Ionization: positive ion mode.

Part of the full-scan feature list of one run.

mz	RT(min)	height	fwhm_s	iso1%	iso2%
637.649	15.54	1.3e1	6	-	-
614.561	15.55	2.5e1	7	-	-
167.994	15.55	1.4e1	5	-	-
646.642	15.56	2.6e1	2	-	-
600.552	15.56	2.3e1	9	-	-
654.595	15.56	1.4e1	5	-	-
492.461	15.56	1.4e1	8	-	-
172.991	15.56	8.1e0	4	-	-
698.687	15.56	8.1e0	4	-	-
562.530	15.57	3.2e1	6	-	-
608.624	15.57	2.9e1	6	-	-
579.571	15.57	2.3e1	4	-	-
648.644	15.57	2.1e1	3	-	-
114.017	15.57	2.1e1	10	-	-
113.515	15.57	8.3e0	6	-	-
183.966	15.58	1.4e1	6	-	-
576.554	15.59	2.6e1	6	-	-
244.889	15.59	1.9e1	9	-	-
540.559	15.60	3.0e1	7	-	-
141.957	15.60	2.9e1	10	-	-
632.621	15.60	2.5e1	5	-	-
117.962	15.60	1.5e1	3	-	-
663.657	15.60	1.4e1	5	-	-
178.992	15.60	1.0e1	9	-	-
469.465	15.60	6.1e0	5	-	-
510.507	15.61	2.6e1	4	-	-
498.507	15.61	2.5e1	4	28	-
644.601	15.61	1.9e1	4	-	-
586.569	15.61	1.3e1	4	-	-
509.469	15.61	1.3e1	5	-	-
684.643	15.61	1.1e1	5	-	-
619.449	15.61	9.1e0	5	-	-
590.567	15.62	3.1e1	7	-	-
103.959	15.62	1.6e1	4	-	-
591.560	15.62	1.6e1	2	-	-
584.604	15.62	1.4e1	5	-	-
124.964	15.62	1.1e1	7	-	-
528.562	15.62	1.1e1	5	-	-
689.685	15.62	8.3e0	3	-	-
337.796	15.62	8.1e0	4	-	-
464.423	15.62	7.1e0	3	-	-
131.532	15.62	5.1e0	3	-	-
442.460	15.62	5.1e0	6	-	-
606.610	15.63	3.1e1	5	-	-
588.556	15.63	2.5e1	11	-	-
482.476	15.63	1.7e1	9	-	-
597.609	15.63	1.2e1	5	-	-
157.080	15.63	9.4e0	5	-	-
507.478	15.63	6.1e0	5	-	-
102.130	15.64	2.1e1	16	-	-
549.533	15.64	1.9e1	6	-	-
537.512	15.64	1.6e1	3	-	-
146.984	15.64	3.1e1	21	-	-
142.991	15.64	3.0e1	12	-	-
522.510	15.64	2.7e1	5	-	-
624.640	15.64	2.6e1	4	-	-
385.352	15.64	1.9e1	5	-	-
100.962	15.64	1.5e1	5	-	-
105.959	15.64	8.0e0	6	-	-
594.583	15.65	2.9e1	6	-	-
622.634	15.65	2.8e1	7	-	-
577.567	15.65	2.5e1	6	-	-
616.589	15.66	2.5e1	8	-	-
496.480	15.66	2.3e1	7	-	-
556.591	15.66	1.4e1	4	-	-
548.520	15.67	2.9e1	9	-	-
111.801	15.67	5.7e0	4	-	-
582.600	15.68	2.8e1	15	-	-
609.627	15.68	2.3e1	5	-	-
114.014	15.68	1.4e1	2	-	-
586.545	15.68	1.4e1	6	-	-
158.968	15.68	1.2e1	3	-	-
545.489	15.68	7.1e0	4	-	-
610.607	15.69	2.6e1	4	-	-
650.658	15.69	2.2e1	9	64	-
532.477	15.69	1.7e1	8	-	-
644.611	15.69	1.7e1	5	-	-
585.510	15.69	1.3e1	5	-	-
562.542	15.69	3.1e1	10	-	-
620.606	15.69	2.7e1	6	-	-
138.983	15.69	2.3e1	5	-	-
607.604	15.69	2.2e1	5	-	-
549.519	15.69	2.0e1	5	-	-
525.514	15.69	1.3e1	6	-	-
273.171	15.69	1.2e1	8	-	-
841.514	15.70	2.7e1	5	-	-
103.956	15.70	1.5e1	6	-	-
559.509	15.70	8.1e0	4	-	-
567.575	15.71	2.2e1	5	-	-
138.977	15.71	1.9e1	8	-	-
509.482	15.71	1.5e1	4	-	-
149.936	15.71	7.1e0	5	-	-
576.558	15.72	3.3e1	6	-	-
595.611	15.72	1.5e1	6	-	-
170.097	15.72	1.1e1	5	-	-
558.490	15.72	9.1e0	5	-	-
681.687	15.72	8.1e0	4	-	-
590.570	15.73	3.6e1	5	-	-
524.515	15.73	3.5e1	5	-	-
758.485	15.73	3.5e1	4	-	-
581.593	15.73	2.6e1	11	-	-
537.524	15.73	2.3e1	7	-	-
646.619	15.73	2.3e1	4	-	-
604.581	15.74	3.6e1	4	-	-
540.547	15.75	3.0e1	15	-	-
548.524	15.75	2.9e1	8	-	-
628.571	15.75	1.8e1	9	-	-
672.636	15.75	1.5e1	4	-	-
690.699	15.75	1.4e1	4	-	-
610.627	15.75	2.7e1	17	-	-
927.230	15.75	2.0e1	3	-	-
339.342	15.75	2.0e1	4	-	-
674.670	15.75	1.7e1	5	-	-
182.190	15.75	1.5e1	6	-	-
634.632	15.76	3.0e1	7	-	-
596.614	15.76	3.0e1	8	-	-
579.573	15.76	2.4e1	5	-	-
500.520	15.76	1.4e1	5	-	-
562.530	15.77	2.8e1	4	-	-
146.981	15.77	2.2e1	3	-	-
617.572	15.77	1.9e1	9	-	-
114.015	15.77	1.7e1	3	-	-
521.488	15.77	1.7e1	9	-	-
619.450	15.77	1.0e1	3	-	-
470.492	15.77	9.5e0	4	-	-
131.528	15.77	5.1e0	6	-	-
245.880	15.78	3.7e1	6	-	-
526.530	15.78	3.4e1	6	-	-
397.217	15.78	2.7e1	4	-	-
687.632	15.78	9.1e0	5	-	-
842.510	15.78	8.1e0	2	-	-
172.987	15.78	6.1e0	3	-	-
554.558	15.79	3.6e1	6	-	-
588.540	15.79	2.2e1	6	-	-
110.020	15.79	1.9e1	4	-	-
571.493	15.79	1.2e1	8	-	-
646.627	15.80	2.5e1	5	-	-
534.500	15.80	2.3e1	6	-	-
539.535	15.80	2.1e1	8	-	-
609.622	15.80	1.6e1	5	-	-
686.642	15.80	1.4e1	8	-	-
541.568	15.80	1.2e1	4	-	-
170.093	15.80	6.6e0	4	-	-
508.484	15.81	2.8e1	5	-	-
630.617	15.81	2.0e1	3	-	-
147.942	15.81	1.3e1	4	-	-
140.955	15.81	1.1e1	5	-	-
536.519	15.82	3.4e1	16	-	-
604.575	15.82	3.2e1	4	-	-
616.584	15.82	2.4e1	6	-	-
391.298	15.82	1.1e1	4	-	-
562.535	15.83	3.1e1	3	-	-
115.965	15.83	1.9e1	7	-	-
653.666	15.83	1.4e1	5	-	-
928.234	15.83	1.1e1	3	-	-
124.965	15.83	6.2e0	4	-	-
550.548	15.84	3.4e1	4	-	-
146.984	15.84	3.4e1	6	-	-
676.673	15.84	1.7e1	6	-	-
577.554	15.85	2.6e1	7	-	-
526.531	15.85	2.5e1	6	-	-
520.492	15.85	2.0e1	13	-	-
182.194	15.85	1.9e1	13	-	-
572.508	15.85	1.3e1	6	-	-
509.496	15.85	1.2e1	2	-	-
468.450	15.85	7.1e0	4	-	-
609.609	15.86	2.9e1	3	-	-
662.655	15.86	2.9e1	15	-	-
624.650	15.86	2.4e1	6	-	-
494.465	15.86	2.1e1	3	-	-
556.579	15.86	1.9e1	10	-	-
639.648	15.86	1.4e1	8	-	-
608.618	15.86	3.4e1	4	-	-
602.557	15.86	3.1e1	6	-	-
634.632	15.86	2.7e1	4	-	-
142.991	15.86	2.3e1	8	-	-
652.671	15.86	2.3e1	4	-	-
625.667	15.86	1.4e1	8	-	-
615.553	15.86	1.2e1	4	-	-
102.129	15.87	3.1e1	4	-	-
551.532	15.87	2.5e1	5	-	-
563.532	15.87	2.0e1	4	-	-
618.610	15.88	3.6e1	5	-	-
540.552	15.88	3.1e1	10	-	-
284.908	15.88	2.8e1	5	-	-
582.588	15.88	2.7e1	7	-	-
498.509	15.88	2.1e1	6	-	-
644.614	15.88	2.0e1	6	-	-
101.013	15.88	1.7e1	5	-	-
663.666	15.88	1.4e1	6	-	-
110.021	15.88	1.4e1	5	-	-
584.603	15.88	1.4e1	3	-	-
244.883	15.88	1.3e1	5	-	-
124.089	15.88	9.1e0	5	-	-
596.607	15.89	3.7e1	3	-	-
536.524	15.89	3.3e1	9	-	-
660.627	15.89	2.4e1	6	-	-
603.561	15.89	2.0e1	6	-	-
674.660	15.89	1.8e1	4	-	-
114.018	15.89	1.2e1	6	-	-
